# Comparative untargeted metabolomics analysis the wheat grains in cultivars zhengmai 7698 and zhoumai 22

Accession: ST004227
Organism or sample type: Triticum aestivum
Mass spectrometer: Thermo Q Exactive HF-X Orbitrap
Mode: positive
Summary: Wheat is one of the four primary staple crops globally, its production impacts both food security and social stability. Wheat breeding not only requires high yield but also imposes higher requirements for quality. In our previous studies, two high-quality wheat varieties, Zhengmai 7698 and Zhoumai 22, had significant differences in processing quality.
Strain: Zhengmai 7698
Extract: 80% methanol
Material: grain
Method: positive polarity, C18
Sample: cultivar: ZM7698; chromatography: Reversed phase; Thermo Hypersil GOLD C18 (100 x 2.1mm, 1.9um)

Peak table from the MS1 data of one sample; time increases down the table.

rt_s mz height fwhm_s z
669 752.5197 2.4e7 16 1
669 879.7409 1.5e7 19 1
669 836.5397 5.9e6 9 1
669 519.4384 4.5e6 8 -
669 883.5300 4.5e6 9 1
670 435.3234 9.4e6 5 1
670 794.5662 6.4e6 19 1
670 687.4800 5.9e6 8 1
670 947.4851 5.5e6 16 -
670 968.7225 4.4e6 15 -
670 814.6308 2.3e7 17 1
670 770.5679 1.1e7 19 -
670 815.5262 8.5e6 14 1
670 965.6991 4.7e6 20 -
670 538.5920 4.6e6 5 -
670 393.3512 4.2e6 6 -
670 670.4736 3.3e6 9 -
671 880.5005 1.0e7 20 -
671 373.2686 3.9e6 5 -
671 589.4825 3.4e6 12 -
672 590.1955 1.2e7 4 1
672 172.0944 9.2e6 58 -
672 407.3494 4.3e6 6 -
672 199.0578 3.8e6 96 -
672 320.2922 1.5e7 5 1
672 597.4874 8.0e6 7 1
672 469.3649 7.8e6 8 1
672 215.1255 7.1e6 49 -
672 157.0835 4.9e6 51 -
672 489.2789 4.1e6 5 2
672 1194.8199 3.9e6 6 1
672 429.3727 3.8e6 9 -
672 201.0735 3.6e6 90 -
673 298.3103 2.2e7 5 1
673 754.5371 2.2e7 8 1
673 1199.7724 1.5e7 6 1
673 702.3201 1.2e7 9 -
673 967.7175 8.2e6 17 -
673 106.8404 7.7e6 6 -
673 631.4895 7.5e6 11 1
673 503.4431 5.1e6 14 -
673 106.8427 4.9e6 6 -
673 956.6331 4.6e6 6 1
673 106.9519 4.1e6 6 -
673 798.5993 7.6e6 7 -
674 577.5189 2.3e7 13 1
674 339.2894 1.3e7 10 1
674 335.2577 1.0e7 9 1
674 801.6603 8.5e6 6 1
674 761.5545 6.2e6 4 1
674 801.4091 6.2e6 6 -
674 771.5728 5.2e6 13 -
674 779.5667 4.0e6 8 -
674 308.2946 1.2e7 10 1
674 237.0793 6.1e6 16 -
674 703.3224 3.7e6 8 -
674 860.2928 3.6e6 6 -
674 950.7128 3.4e6 31 -
675 602.5222 1.3e7 10 -
675 416.3645 8.0e6 7 1
675 790.5611 5.6e6 7 1
675 722.5119 5.2e6 6 -
675 324.2894 4.8e6 6 -
675 941.6997 4.1e6 26 -
675 438.3463 4.0e6 5 -
675 1107.8017 3.8e6 5 1
675 776.5168 3.5e6 8 -
675 882.2757 3.4e6 6 1
675 816.6376 3.4e6 15 -
676 465.2174 1.3e7 5 1
676 177.0547 8.6e6 7 -
676 441.2974 7.3e6 19 -
676 828.5363 4.3e6 10 1
676 428.3601 3.7e6 12 -
676 629.5124 3.7e6 6 -
676 813.5476 3.6e6 6 -
676 669.1784 3.5e6 5 -
676 397.2298 1.4e7 5 -
676 869.5351 1.1e7 9 1
676 647.4846 9.1e6 10 1
676 409.2598 8.0e6 8 2
676 355.2515 7.6e6 5 -
676 607.4915 5.2e6 6 -
676 263.2369 5.1e6 22 -
676 387.2779 5.0e6 5 -
676 907.6981 4.9e6 15 1
676 923.6952 4.1e6 14 1
676 371.3004 3.3e6 5 -
677 403.3266 8.6e6 5 1
677 573.4872 6.2e6 13 1
677 823.5303 4.7e6 8 1
677 221.6071 4.6e6 16 -
677 835.5290 4.3e6 17 -
677 651.4599 4.1e6 8 -
677 601.4232 3.7e6 12 -
677 1366.1076 3.5e6 6 1
677 818.5247 1.8e7 9 1
677 634.5398 1.8e7 8 1
677 812.5417 6.8e6 15 -
677 881.5107 6.6e6 20 1
